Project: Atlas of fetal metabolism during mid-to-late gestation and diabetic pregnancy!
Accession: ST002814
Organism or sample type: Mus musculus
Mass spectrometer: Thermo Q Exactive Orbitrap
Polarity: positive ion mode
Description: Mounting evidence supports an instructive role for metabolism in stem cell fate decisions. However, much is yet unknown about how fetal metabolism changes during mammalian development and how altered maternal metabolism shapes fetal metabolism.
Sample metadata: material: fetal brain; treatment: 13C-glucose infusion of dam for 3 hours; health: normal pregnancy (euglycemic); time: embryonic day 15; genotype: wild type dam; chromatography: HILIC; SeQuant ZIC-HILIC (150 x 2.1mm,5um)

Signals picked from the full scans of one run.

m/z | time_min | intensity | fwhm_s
130.065 | 15.41 | 4.7e3 | 56
113.060 | 15.41 | 3.9e3 | 32
207.059 | 15.47 | 4.5e3 | 28
212.074 | 15.53 | 1.7e4 | 39
212.118 | 15.53 | 1.3e4 | 42
621.567 | 15.53 | 8.5e3 | 18
277.094 | 15.53 | 5.6e3 | 151
108.081 | 15.53 | 5.0e3 | 130
199.989 | 15.53 | 4.9e3 | 28
78.956 | 15.53 | 4.8e3 | 21
276.091 | 15.53 | 4.3e3 | 63
331.943 | 15.65 | 6.5e3 | 189
240.047 | 15.65 | 5.7e3 | 122
342.200 | 15.65 | 5.0e3 | 28
189.122 | 15.65 | 4.9e3 | 166
286.200 | 15.65 | 4.3e3 | 25
274.273 | 15.71 | 4.5e3 | 21
181.121 | 15.77 | 4.9e3 | 53
84.081 | 15.77 | 4.1e3 | 39
419.913 | 15.82 | 5.3e3 | 25
536.162 | 15.82 | 5.0e3 | 25
274.056 | 15.88 | 2.7e4 | 288
621.191 | 15.88 | 8.4e3 | 32
219.988 | 15.88 | 5.8e3 | 268
212.342 | 15.88 | 5.4e3 | 25
217.081 | 15.88 | 5.1e3 | 63
202.068 | 15.94 | 9.3e3 | 271
193.143 | 15.94 | 4.8e3 | 28
157.028 | 16.00 | 1.1e4 | 315
312.999 | 16.00 | 8.4e3 | 264
124.004 | 16.00 | 6.7e3 | 285
384.219 | 16.00 | 6.4e3 | 154
300.201 | 16.00 | 5.2e3 | 28
104.082 | 16.00 | 5.0e3 | 73
177.085 | 16.00 | 4.9e3 | 32
136.104 | 16.00 | 4.4e3 | 63
156.990 | 16.06 | 1.1e4 | 196
260.996 | 16.06 | 7.9e3 | 150
437.923 | 16.06 | 7.3e3 | 168
232.190 | 16.06 | 4.4e3 | 70
141.050 | 16.12 | 5.4e4 | 345
212.058 | 16.12 | 4.7e4 | 25
291.067 | 16.12 | 1.6e4 | 274
195.973 | 16.12 | 7.7e3 | 192
275.977 | 16.12 | 7.3e3 | 175
122.096 | 16.12 | 5.6e3 | 70
136.112 | 16.12 | 5.3e3 | 35
253.966 | 16.12 | 5.2e3 | 49
453.900 | 16.12 | 5.1e3 | 49
213.184 | 16.12 | 5.0e3 | 94
154.086 | 16.12 | 4.7e3 | 87
304.935 | 16.12 | 4.6e3 | 35
171.992 | 16.18 | 1.0e4 | 49
373.943 | 16.18 | 9.3e3 | 189
137.980 | 16.18 | 5.9e3 | 241
124.043 | 16.18 | 4.8e3 | 63
179.010 | 16.18 | 4.7e3 | 63
191.127 | 16.18 | 3.9e3 | 28
240.997 | 16.23 | 5.5e3 | 179
267.975 | 16.23 | 5.1e3 | 125
153.050 | 16.23 | 4.8e3 | 38
226.107 | 16.23 | 4.7e3 | 24
159.101 | 16.23 | 4.5e3 | 24
239.963 | 16.29 | 1.0e4 | 272
709.789 | 16.29 | 1.0e4 | 67
256.982 | 16.29 | 8.8e3 | 196
352.970 | 16.29 | 5.6e3 | 129
394.187 | 16.29 | 5.5e3 | 49
206.138 | 16.29 | 5.1e3 | 124
216.195 | 16.29 | 4.9e3 | 24
215.157 | 16.29 | 4.6e3 | 42
212.125 | 16.35 | 4.4e4 | 28
212.131 | 16.35 | 3.0e4 | 14
280.982 | 16.35 | 8.7e3 | 265
203.993 | 16.35 | 7.3e3 | 195
212.049 | 16.35 | 6.1e3 | 34
311.943 | 16.35 | 5.9e3 | 136
104.059 | 16.35 | 5.2e3 | 69
207.059 | 16.35 | 5.0e3 | 24
250.993 | 16.41 | 2.5e4 | 196
370.980 | 16.41 | 1.1e4 | 192
259.962 | 16.41 | 7.2e3 | 227
198.096 | 16.41 | 4.1e3 | 45
257.966 | 16.52 | 7.7e3 | 206
545.996 | 16.52 | 7.5e3 | 164
221.022 | 16.52 | 5.8e3 | 199
255.231 | 16.52 | 5.4e3 | 165
113.060 | 16.52 | 5.3e3 | 34
212.342 | 16.52 | 5.2e3 | 28
213.063 | 16.52 | 5.2e3 | 41
199.014 | 16.52 | 5.1e3 | 76
212.175 | 16.58 | 2.1e4 | 66
325.959 | 16.58 | 7.4e3 | 157
216.047 | 16.58 | 6.3e3 | 104
351.936 | 16.64 | 2.6e4 | 213
103.123 | 16.64 | 5.5e3 | 161
174.013 | 16.64 | 4.3e3 | 20
138.054 | 16.64 | 4.0e3 | 27
274.993 | 16.69 | 2.7e4 | 217
212.071 | 16.69 | 2.1e4 | 28
